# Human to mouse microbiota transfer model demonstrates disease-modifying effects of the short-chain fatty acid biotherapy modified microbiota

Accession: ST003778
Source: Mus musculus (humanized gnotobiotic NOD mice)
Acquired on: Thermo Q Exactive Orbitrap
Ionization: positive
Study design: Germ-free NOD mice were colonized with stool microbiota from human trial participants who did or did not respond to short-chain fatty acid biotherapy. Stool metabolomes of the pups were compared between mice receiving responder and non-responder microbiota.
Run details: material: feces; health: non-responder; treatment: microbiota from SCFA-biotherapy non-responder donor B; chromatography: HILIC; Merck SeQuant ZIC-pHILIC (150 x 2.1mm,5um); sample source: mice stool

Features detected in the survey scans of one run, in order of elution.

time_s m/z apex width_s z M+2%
739 216.0872 4.3e6 43 - -
739 254.1503 4.0e6 15 - -
739 411.1381 1.7e6 16 - -
739 214.1190 1.6e6 36 - -
739 341.2630 1.3e6 59 - -
739 359.1814 1.1e6 52 - -
739 433.0393 1.1e6 24 - -
740 241.1297 5.2e6 19 - -
740 402.1487 1.6e6 29 - -
740 256.1661 1.4e6 12 - -
740 191.1113 1.1e6 20 - -
740 401.1920 1.1e6 15 - -
740 260.0769 1.1e6 43 - -
741 357.1791 4.7e6 22 - -
741 339.1542 3.9e6 48 - -
741 340.1614 2.0e6 16 - -
741 349.1112 1.6e6 21 - -
741 222.0877 1.3e6 52 - -
741 193.0904 1.3e6 16 - -
741 248.1495 1.3e6 36 - -
741 373.1717 1.1e6 5 - -
742 304.1036 3.0e6 63 - -
742 217.0693 1.1e6 23 - -
743 203.0533 5.1e6 24 - -
743 321.1154 1.2e6 11 - -
744 208.1185 3.3e6 27 - -
744 247.0797 2.2e6 33 - -
744 383.0433 2.2e6 24 - -
744 262.0925 2.0e6 28 - -
744 385.0401 1.2e6 24 - -
744 360.1285 1.2e6 55 - -
745 234.1342 4.5e6 20 - -
745 291.1553 4.0e6 44 - -
745 247.1401 2.1e6 15 - -
745 224.1287 2.0e6 18 - -
745 389.2392 1.6e6 22 - -
745 400.1794 1.4e6 21 - -
745 298.1144 1.3e6 18 - -
745 246.1233 1.2e6 16 - -
745 382.1978 1.1e6 34 - -
746 299.1218 4.5e6 24 - -
746 328.1397 4.0e6 17 - -
746 413.1553 2.4e6 30 - -
746 284.1252 1.7e6 22 - -
746 279.1192 1.3e6 13 - -
746 312.1287 1.1e6 44 - -
746 223.0747 1.1e6 18 - -
747 345.1643 4.2e6 16 - -
747 211.1062 3.0e6 13 - -
747 152.0570 2.0e6 15 - -
747 275.1603 1.9e6 17 - -
747 280.1183 1.8e6 21 - -
747 231.1706 1.3e6 17 - -
747 348.1922 1.3e6 17 - -
747 344.0951 1.2e6 34 - -
747 368.2180 1.1e6 46 - -
747 423.1748 1.0e6 41 - -
748 214.0716 3.6e6 52 - -
748 339.1174 1.7e6 34 - -
748 370.1117 1.5e6 27 - -
748 425.2403 1.2e6 18 - -
748 345.1293 3.0e6 26 - -
748 152.0766 2.3e6 8 - -
748 372.1438 1.7e6 24 - -
748 291.1192 1.4e6 28 - -
748 302.0855 1.1e6 27 - -
749 253.1551 3.1e6 14 - -
749 412.1749 1.2e6 6 - -
750 367.1501 2.5e6 21 - -
750 314.1720 1.5e6 9 - -
750 329.1831 1.4e6 17 - -
751 222.0976 5.2e6 34 - -
751 148.0971 3.1e6 21 - -
751 341.1342 1.9e6 50 - -
751 385.1225 1.3e6 46 - -
751 314.2080 1.3e6 46 - -
751 229.0816 1.2e6 17 - -
751 225.1344 1.1e6 22 - -
752 273.0017 3.0e6 14 - -
752 323.1605 2.9e6 23 - -
752 349.0988 1.7e6 15 - -
752 439.1877 1.4e6 35 - -
752 215.1031 1.3e6 15 - -
752 323.1241 1.2e6 15 - -
752 351.1548 1.2e6 15 - -
753 338.0828 1.2e6 27 - -
753 317.1042 1.2e6 31 - -
753 430.1950 1.1e6 23 - -
754 381.1647 2.4e6 31 - -
754 307.0929 1.3e6 12 - -
754 565.1553 1.1e6 22 - -
755 116.0542 2.9e6 8 - -
755 427.2447 1.8e6 15 - -
755 367.1867 1.2e6 16 - -
756 116.0825 3.4e6 14 - -
756 271.1017 3.0e6 23 - -
756 473.2847 2.4e6 35 - -
756 201.0876 2.1e6 58 - -
756 183.0963 2.0e6 24 - -
756 407.1658 1.7e6 16 - -
756 272.1612 1.6e6 41 - -
756 245.1500 1.3e6 27 - -
757 116.0566 4.7e6 15 - -
757 116.0856 4.6e6 4 - -
757 327.1548 3.3e6 37 - -
757 371.1813 1.4e6 21 - -
757 228.1346 1.1e6 17 - -
757 386.1662 5.2e6 26 - -
757 224.0558 3.6e6 15 - -
757 295.1250 3.5e6 25 - -
757 138.0527 3.3e6 13 - -
757 380.1811 2.9e6 17 - -
757 429.1444 2.6e6 22 - -
757 307.1393 1.8e6 15 - -
757 409.1774 1.4e6 42 - -
757 359.1629 1.4e6 15 - -
757 382.1693 1.4e6 31 - -
757 494.2628 1.1e6 26 - -
757 176.1284 1.1e6 12 - -
758 236.1133 4.1e6 20 - -
758 231.1343 3.1e6 11 - -
758 268.0927 3.0e6 37 - -
758 246.0376 2.5e6 17 - -
758 200.1763 2.3e6 15 - -
758 116.1034 1.8e6 14 - -
758 280.1656 1.1e6 18 - -
758 361.2081 1.1e6 49 - -
759 391.1218 3.0e6 25 - -
759 383.1530 2.0e6 15 - -
759 411.1749 1.3e6 27 - -
760 173.0926 2.6e6 30 - -
760 229.1550 2.3e6 13 - -
760 244.1296 2.1e6 24 - -
760 387.1743 1.8e6 32 - -
760 284.0992 1.7e6 18 - -
760 331.1496 1.3e6 17 - -
761 210.1129 4.9e6 22 1 -
761 117.0680 3.0e6 13 - -
761 200.0275 1.1e6 15 - -
762 247.1655 2.9e6 15 - -
762 450.1240 2.8e6 20 - -
762 278.1538 2.8e6 14 - -
762 332.0760 2.7e6 17 - -
762 327.1916 2.2e6 15 - -
762 219.1344 1.9e6 27 - -
762 157.0805 1.7e6 14 - -
762 379.1713 1.5e6 20 - -
762 377.1560 1.2e6 24 - -
763 116.0869 4.2e6 9 - -
763 308.1608 1.8e6 32 - -
763 513.2676 1.5e6 28 - -
764 390.1879 1.4e6 10 - -
764 383.1810 1.1e6 59 - -
765 289.1392 4.2e6 25 - -
765 259.0920 3.5e6 20 - -
765 299.1365 2.4e6 18 - -
765 340.1874 2.0e6 13 - -
765 270.1335 1.8e6 19 - -
765 349.1608 1.6e6 24 - -
765 241.1180 1.3e6 34 - -
765 272.0757 1.3e6 26 - -
765 251.1394 1.2e6 7 - -
766 475.3260 4.0e6 192 1 -
766 356.1553 2.4e6 14 - -
767 257.0860 4.9e6 14 - -
767 365.1733 3.4e6 14 1 -
767 245.1135 3.3e6 64 - -
767 299.1601 1.8e6 15 - -
767 371.1065 1.2e6 21 - -
767 375.1398 4.4e6 24 - -
767 233.1134 2.0e6 32 - -
767 347.1809 1.7e6 24 - -
767 249.1340 1.2e6 25 - -
767 196.0592 1.1e6 20 - -
767 210.0978 1.1e6 14 - -
768 331.1144 2.7e6 20 - -
768 215.0532 1.5e6 23 - -
768 275.0744 1.3e6 40 - -
769 288.2038 3.5e6 20 - -
769 189.0876 2.8e6 13 - -
769 257.1368 2.8e6 10 2 -
769 410.1661 2.8e6 26 - -
769 375.1755 2.7e6 21 - -
769 344.1940 2.3e6 15 - -
769 421.1626 1.4e6 23 - -
770 198.0878 5.2e6 20 - -
770 398.1566 3.8e6 20 - -
770 311.1604 3.4e6 30 - -
770 418.1975 1.9e6 34 - -
770 357.1631 1.2e6 11 - -
770 465.2103 1.1e6 11 - -
771 186.1130 4.3e6 18 - -
771 317.2187 3.7e6 18 - -
771 168.9465 2.1e6 32 - -
771 432.1483 2.0e6 17 - -
771 397.1219 1.8e6 23 - -
771 143.0818 1.7e6 16 - -
772 256.1183 5.0e6 15 - -
772 221.1218 1.7e6 34 - -
772 415.1716 1.7e6 7 - -
772 298.1150 1.4e6 21 - -
772 193.0903 1.4e6 12 - -
772 258.1455 1.2e6 44 - -
773 260.1971 2.1e6 16 - -
773 129.1024 2.1e6 21 - -
773 226.0823 2.0e6 16 - -
774 174.0876 2.7e6 13 - -
774 332.1330 2.4e6 28 - -
774 352.1604 2.2e6 25 - -
774 391.1868 1.9e6 19 1 -
774 471.1917 1.8e6 33 - -
774 325.1765 1.1e6 10 - -
774 490.2203 1.1e6 7 - -
775 248.1246 2.1e6 17 - -
775 281.6352 1.3e6 24 - -
775 403.1811 1.3e6 42 - -
775 234.9182 1.2e6 45 - -
775 201.0765 1.2e6 24 - -
775 329.1336 1.1e6 8 - -
776 350.0962 2.0e6 16 - -
776 396.1868 1.4e6 35 - -
776 227.1394 1.3e6 34 - -
777 161.1310 5.3e6 14 - -
777 344.1337 2.1e6 20 - -
777 227.1030 1.2e6 17 - -
777 288.1439 2.0e6 56 - -
777 261.1085 1.4e6 23 - -
777 155.0108 1.4e6 15 - -
777 332.1934 1.3e6 17 - -
777 249.1173 1.1e6 25 - -
778 188.1035 3.4e6 20 - -
778 160.0830 2.4e6 11 - -
778 397.1601 1.6e6 55 - -
778 350.1447 1.5e6 22 - -
778 307.1385 1.3e6 15 - -
778 358.1275 1.3e6 10 - -
778 250.0924 1.3e6 22 - -
778 305.0855 1.3e6 42 - -
778 322.1759 1.3e6 17 - -
778 411.0992 1.1e6 11 - -
779 234.0778 3.5e6 64 - -
779 160.1860 3.0e6 11 - -
779 347.1248 2.9e6 32 - -
779 296.1133 1.8e6 23 - -
779 147.0848 1.7e6 20 - -
779 291.1392 1.4e6 42 - -
779 168.0768 1.1e6 12 - -
780 241.0914 4.7e6 21 - -
780 237.0973 2.4e6 14 - -
780 273.1080 2.1e6 16 - -
780 227.0645 2.0e6 17 - -
780 417.1886 1.9e6 25 - -
780 204.0980 1.6e6 15 - -
780 329.1192 1.3e6 37 - -
781 330.1164 4.6e6 28 - -
781 160.1598 4.0e6 9 - -
781 278.0926 1.8e6 16 - -
782 202.1080 2.9e6 34 - -
782 203.1031 2.7e6 17 - -
782 318.1173 2.2e6 21 - -
782 323.0642 1.7e6 12 - -
782 289.1519 1.5e6 15 - -
782 123.0444 1.4e6 18 - -
782 176.1286 1.3e6 11 - -
782 319.1626 1.1e6 15 - -
783 165.0549 4.7e6 16 - -
783 192.1089 4.0e6 16 - -
783 136.0760 2.8e6 18 - -
783 161.0922 2.6e6 17 - -
783 248.0750 1.6e6 17 - -
783 411.2242 1.4e6 33 - -
783 400.2175 1.2e6 11 - -
784 701.4936 2.2e6 151 1 -
784 329.1707 1.9e6 22 - -
784 274.1761 1.3e6 9 - -
784 278.1122 1.3e6 16 - -
784 211.1082 1.2e6 20 - -
784 135.0848 1.2e6 14 - -
784 224.1286 1.1e6 33 - -
785 183.0851 3.6e6 15 - -
785 348.1453 2.5e6 17 - -
786 218.1393 5.4e6 23 1 -
786 314.1835 2.0e6 13 - -
786 231.1455 1.8e6 14 - -
786 175.0581 1.8e6 14 - -
787 225.0374 2.3e6 14 - -
787 298.1019 2.1e6 23 - -
787 349.1113 1.8e6 42 - -
787 353.1704 1.3e6 42 - -
787 183.0769 1.1e6 13 - -
787 220.0822 5.4e6 19 - -
787 282.1199 4.4e6 28 - -
787 314.1087 4.1e6 18 - -
787 400.1720 2.7e6 23 - -
787 237.1240 1.4e6 15 - -
787 143.0456 1.1e6 18 - -
788 346.1974 1.8e6 12 - -
788 417.1879 1.7e6 14 - -
789 302.1227 1.8e6 33 - -
789 329.1334 1.2e6 15 - -
789 403.1834 1.2e6 8 - -
789 309.1412 1.1e6 15 - -
790 212.0594 2.8e6 17 - -
790 283.1661 2.6e6 15 - -
790 302.0869 1.9e6 29 - -
790 188.0358 1.8e6 14 - -
790 309.1072 1.3e6 54 - -
790 388.1357 1.2e6 27 - -
790 340.1876 1.2e6 20 - -
791 244.1185 4.0e6 13 - -
791 408.1180 2.5e6 18 - -
791 231.0977 2.2e6 48 - -
791 415.1708 2.1e6 28 - -
791 298.1286 1.6e6 34 - -
791 272.2337 1.3e6 25 - -
792 357.1795 5.3e6 21 - -
792 311.1239 2.1e6 25 - -
792 318.1779 1.8e6 15 - -
792 336.0919 1.3e6 16 - -
793 239.1508 2.6e6 13 - -
793 390.1070 2.4e6 19 - -
793 187.0720 1.6e6 46 - -
793 394.1706 1.1e6 25 - -
794 361.1985 1.5e6 23 - -
795 172.0674 1.6e6 17 - -
795 259.1399 1.2e6 15 - -
795 413.0732 1.1e6 16 - -
796 190.1192 5.4e6 14 - -
796 206.1393 4.1e6 14 - -
796 387.1886 1.9e6 17 - -
796 430.1574 1.3e6 25 - -
796 345.1793 1.3e6 18 - -
797 267.1351 5.0e6 26 - -
797 286.1765 1.6e6 18 - -
797 194.1030 3.9e6 26 - -
797 301.1521 2.5e6 20 - -
797 301.1032 1.9e6 26 - -
797 348.1264 1.8e6 33 - -
797 290.1502 1.5e6 16 - -
798 380.1818 3.8e6 22 1 -
798 329.1468 2.4e6 13 - -
798 197.0907 1.1e6 23 - -
799 362.1443 2.9e6 24 - -
799 253.1552 2.4e6 22 - -
799 336.1291 1.8e6 20 - -
799 376.1225 1.4e6 21 - -
799 363.1581 1.3e6 13 - -
800 246.1343 2.5e6 16 - -
800 232.0822 1.7e6 79 - -
800 226.1079 1.2e6 21 - -
801 203.1396 2.8e6 18 - -
801 281.1119 2.2e6 16 - -
802 417.1893 1.5e6 16 - -
802 280.2124 1.3e6 24 - -
802 257.0640 1.1e6 47 - -
803 289.1393 4.2e6 19 - -
803 310.1142 3.6e6 23 - -
803 374.2398 2.1e6 20 - -
803 316.1592 2.0e6 18 - -
803 332.0960 1.7e6 24 - -
804 374.1434 1.9e6 27 - -
804 256.0935 1.9e6 27 - -
804 442.1444 1.6e6 31 - -
804 312.1567 1.1e6 16 - -
804 249.0965 1.1e6 20 - -
805 319.1510 4.8e6 20 - -
805 464.2536 4.2e6 34 - -
805 351.1298 2.3e6 19 - -
805 217.1552 1.8e6 22 - -
805 233.0638 1.1e6 22 - -
806 297.1198 2.2e6 17 - -
806 339.1553 2.2e6 23 - -
806 355.1866 1.4e6 37 - -
807 240.1231 4.4e6 15 - -
807 451.1930 1.1e6 49 - -
807 444.2769 1.9e6 42 - -
807 347.1570 1.5e6 21 - -
807 255.1459 1.3e6 22 - -
808 351.1581 4.7e6 18 - -
808 335.1451 2.7e6 17 - -
808 399.2606 2.3e6 16 - -
808 401.2031 1.7e6 23 - -
809 292.1547 2.1e6 26 - -
809 337.1770 1.2e6 15 - -
809 366.0644 1.1e6 24 - -
810 340.1592 1.2e6 26 - -
811 323.1831 4.1e6 25 - -
811 402.1518 3.9e6 28 - -
811 436.2407 2.5e6 22 - -
811 260.1610 2.2e6 16 - -
811 401.1667 1.2e6 21 - -
812 354.2029 1.5e6 15 - -
813 326.1454 4.9e6 48 - -
813 222.0978 4.0e6 48 - -
813 346.1975 3.0e6 20 1 -
813 314.1451 2.1e6 28 - -
813 333.2139 1.4e6 16 - -
814 275.1604 3.6e6 18 - -
814 211.0584 2.3e6 36 - -
814 355.1485 2.0e6 24 - -
